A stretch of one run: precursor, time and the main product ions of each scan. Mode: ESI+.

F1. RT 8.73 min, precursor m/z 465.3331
productMz = { 465.3349, 447.2539, 427.3028, 419.2957, 418.3026, 406.2870, 405.7662, 375.2464, 372.3333, 371.1490, 364.3637, 364.3068, 336.1809, 311.2118, 300.0605, 258.1953, 253.1101, 241.1891, 239.1590, 233.1849, 218.1599, 203.0267, 196.1858, 194.0922, 191.0771, 171.1378, 166.0935, 165.0910, 155.0155, 150.0907, 140.0743, 138.1009, 136.0878, 121.0783, 111.0880, 97.1067 };
y = { 100, 12, 12, 10, 12, 11, 12, 13, 10, 10, 11, 10, 12, 12, 14, 12, 14, 13, 10, 14, 14, 13, 10, 11, 15, 13, 12, 10, 10, 11, 40, 14, 12, 12, 15, 10 };

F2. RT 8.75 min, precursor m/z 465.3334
productMz = { 465.3316, 463.3307, 463.2953, 423.3300, 422.2877, 416.3205, 408.7986, 361.2700, 331.1950, 318.2786, 294.3170, 277.1059, 244.9356, 237.1005, 235.0664, 226.1619, 226.1140, 191.1484, 190.1658, 187.1544, 181.1634, 179.0693, 171.1341, 165.0968, 163.1477, 163.0766, 157.0962, 151.1225, 145.1112, 131.0864, 131.0159, 129.0710, 124.0909, 117.0743, 107.0793, 95.0900 };
y = { 100, 8, 9, 9, 7, 8, 8, 7, 8, 6, 8, 8, 6, 7, 7, 9, 8, 6, 8, 7, 9, 7, 7, 8, 7, 7, 9, 9, 8, 7, 7, 9, 7, 7, 7, 6 };

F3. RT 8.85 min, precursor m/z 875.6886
productMz = { 861.5743, 841.5273, 803.3917, 735.4602, 725.8369, 581.3694, 560.3964, 523.2421, 497.1216, 485.3495, 473.9095, 468.3706, 467.3480, 461.3664, 452.2787, 450.3477, 450.0409, 449.3867, 449.3378, 449.2899, 423.8006, 423.2360, 421.2876, 420.0156, 375.2102, 375.1692, 331.2096, 326.9977, 322.2451, 322.1202, 314.3263, 253.1099, 247.2463, 184.0809, 157.0888, 133.0853 };
y = { 13, 12, 15, 14, 14, 12, 15, 12, 14, 14, 12, 12, 91, 16, 13, 19, 16, 21, 100, 12, 12, 13, 15, 12, 12, 12, 13, 12, 15, 15, 12, 13, 15, 12, 15, 12 };

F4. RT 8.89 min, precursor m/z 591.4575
productMz = { 591.4587, 589.3477, 582.6398, 572.7167, 531.3561, 530.3443, 471.3347, 470.3177, 418.2939, 375.2382, 363.2902, 336.2242, 321.9024, 321.2390, 294.2108, 293.2168, 278.1391, 275.0382, 267.1150, 262.1836, 262.1402, 259.1348, 248.0688, 235.1303, 234.1533, 230.1370, 200.1478, 189.1337, 189.0053, 184.0779, 179.0400, 165.0906, 156.1136, 137.0888, 135.1478, 121.0716 };
y = { 100, 10, 6, 5, 5, 11, 5, 6, 8, 5, 5, 6, 6, 13, 11, 33, 5, 5, 5, 6, 9, 5, 5, 5, 11, 5, 5, 7, 6, 5, 5, 5, 5, 5, 5, 6 };

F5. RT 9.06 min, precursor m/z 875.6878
productMz = { 875.6755, 872.5560, 732.9725, 689.6372, 652.2237, 616.5839, 555.2234, 554.2589, 541.2420, 537.4023, 533.2772, 526.3301, 517.6920, 468.3503, 467.3493, 451.3749, 451.3420, 450.3441, 449.3949, 449.3378, 449.1310, 447.3634, 445.2930, 384.3306, 359.2143, 333.9505, 314.2702, 227.2007, 222.1771, 185.7784, 184.0728, 177.1251, 153.9730, 153.0961, 104.0812, 48.9207 };
y = { 9, 10, 9, 8, 8, 8, 7, 8, 8, 10, 8, 9, 7, 23, 79, 8, 16, 27, 8, 100, 7, 8, 8, 8, 8, 10, 11, 9, 10, 8, 11, 8, 9, 7, 8, 9 };

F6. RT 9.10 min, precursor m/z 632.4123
productMz = { 632.4123, 629.4464, 572.3890, 520.2908, 519.2668, 511.2127, 474.4248, 466.3885, 460.2611, 443.2021, 435.1870, 404.2100, 378.3100, 377.2378, 365.2982, 364.2965, 363.2856, 362.1776, 337.1692, 335.2568, 308.1505, 296.1103, 295.1436, 274.2051, 183.9271, 174.1325, 154.1628, 149.1425, 147.0862, 141.1354, 130.1007, 120.0830, 119.1200, 99.0278, 95.0900, 87.0494 };
y = { 100, 23, 16, 24, 13, 13, 13, 13, 24, 14, 13, 14, 15, 18, 16, 13, 14, 13, 13, 17, 22, 13, 13, 13, 13, 13, 15, 14, 13, 15, 15, 14, 13, 13, 14, 14 };

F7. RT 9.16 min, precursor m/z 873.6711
productMz = { 566.3035, 491.3682, 490.3024, 469.3541, 468.4015, 468.3555, 467.4813, 467.3473, 466.3400, 465.4315, 465.3351, 465.2257, 451.3448, 450.9649, 450.4011, 450.3400, 449.4887, 449.3369, 448.3240, 447.3216, 445.2213, 441.1746, 433.3394, 429.8169, 427.3571, 402.1742, 330.1144, 285.0205, 283.1811, 277.2119, 265.2634, 206.1484, 177.1302, 169.0267, 133.0693, 104.9733 };
y = { 3, 3, 3, 4, 2, 25, 3, 63, 3, 4, 17, 3, 4, 3, 3, 20, 3, 100, 5, 15, 2, 2, 2, 3, 4, 3, 3, 2, 3, 2, 3, 3, 3, 2, 3, 2 };

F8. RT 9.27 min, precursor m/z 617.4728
productMz = { 617.4745, 615.4560, 615.4142, 615.3748, 615.2974, 573.2692, 558.3788, 533.3350, 499.1897, 455.3532, 453.3109, 416.0167, 339.2969, 322.2460, 321.2380, 320.2283, 319.2250, 317.1769, 315.2928, 313.1645, 264.1510, 259.0999, 243.1812, 235.1245, 226.0156, 203.0267, 185.0881, 157.0714, 141.0976, 140.0837, 138.1102, 125.0805, 109.1045, 95.0920, 91.0291, 67.0522 };
y = { 36, 11, 17, 14, 12, 11, 11, 11, 12, 11, 11, 11, 11, 26, 48, 22, 100, 11, 10, 10, 11, 10, 12, 11, 11, 12, 11, 12, 12, 16, 15, 10, 10, 12, 10, 10 };

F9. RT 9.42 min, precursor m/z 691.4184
productMz = { 691.4176, 688.5079, 670.2621, 577.3462, 553.3187, 546.0715, 505.2484, 502.2325, 499.6609, 480.2098, 464.7675, 455.1499, 451.2989, 447.3550, 419.3441, 417.3357, 411.1094, 403.3675, 403.2836, 393.8665, 386.2386, 381.2892, 369.3095, 365.2295, 335.2523, 326.1359, 322.2704, 321.1652, 313.1979, 284.8027, 280.1123, 277.2188, 189.1259, 184.0709, 151.1495, 95.0901 };
y = { 100, 12, 12, 12, 12, 12, 13, 12, 13, 12, 11, 12, 15, 13, 13, 11, 13, 13, 11, 12, 15, 12, 15, 12, 12, 12, 13, 11, 13, 14, 12, 11, 12, 30, 13, 15 };

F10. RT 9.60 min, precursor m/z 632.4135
productMz = { 632.4125, 630.3952, 574.3976, 573.3860, 572.3820, 531.3717, 520.2822, 516.3250, 475.3299, 462.2719, 460.2589, 456.4098, 449.1810, 335.2118, 327.2242, 326.1623, 323.1842, 312.1486, 309.1495, 308.1538, 303.7940, 293.1725, 292.1997, 290.1476, 288.1263, 272.1680, 272.1253, 266.1407, 263.1890, 251.1309, 251.0963, 244.1554, 232.1286, 217.1392, 211.0915, 209.0842 };
y = { 100, 23, 19, 14, 22, 15, 14, 20, 13, 13, 17, 15, 13, 15, 15, 14, 15, 13, 13, 24, 19, 24, 23, 14, 16, 14, 14, 21, 14, 19, 22, 18, 13, 13, 26, 13 };

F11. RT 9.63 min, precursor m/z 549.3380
productMz = { 549.3373, 547.3749, 546.3724, 527.3743, 510.7047, 495.3860, 492.3357, 491.3368, 489.3511, 489.3199, 445.2799, 439.2351, 434.2516, 377.1921, 344.2356, 319.2511, 308.2359, 288.2276, 251.1529, 243.0830, 217.1949, 209.0829, 201.0883, 191.0962, 185.0829, 184.0780, 183.0711, 167.1094, 167.0734, 137.0599, 136.1248, 135.0901, 119.9805, 119.0505, 99.0475, 77.0456 };
y = { 100, 48, 95, 27, 22, 27, 23, 37, 31, 35, 22, 24, 53, 48, 23, 23, 39, 23, 27, 31, 23, 25, 25, 23, 26, 30, 46, 27, 23, 25, 22, 25, 25, 22, 24, 33 };

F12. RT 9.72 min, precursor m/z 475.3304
productMz = { 475.3359, 472.7157, 419.2906, 386.1677, 363.1766, 345.1729, 324.9447, 261.1387, 260.2208, 259.1886, 258.1853, 257.3078, 244.1677, 243.1593, 242.1547, 229.8537, 229.1407, 228.1413, 221.1144, 219.9690, 216.1370, 215.1320, 214.1559, 211.0980, 207.0168, 199.9314, 197.0915, 176.1051, 173.1370, 170.0956, 153.0565, 130.0711, 118.0549, 111.1381, 111.0480, 81.0783 };
y = { 17, 3, 3, 5, 4, 4, 5, 4, 3, 12, 100, 4, 3, 11, 4, 5, 10, 6, 4, 5, 11, 3, 4, 4, 4, 4, 3, 5, 4, 4, 7, 3, 4, 3, 5, 5 };

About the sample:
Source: Mus musculus
MS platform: maXis
Sample: extract: methanol-water (1:1); method: extraction methanol-water (1:1); C18 positive ESI; health: healthy; genotype: specific pathogen free; sex: female
Data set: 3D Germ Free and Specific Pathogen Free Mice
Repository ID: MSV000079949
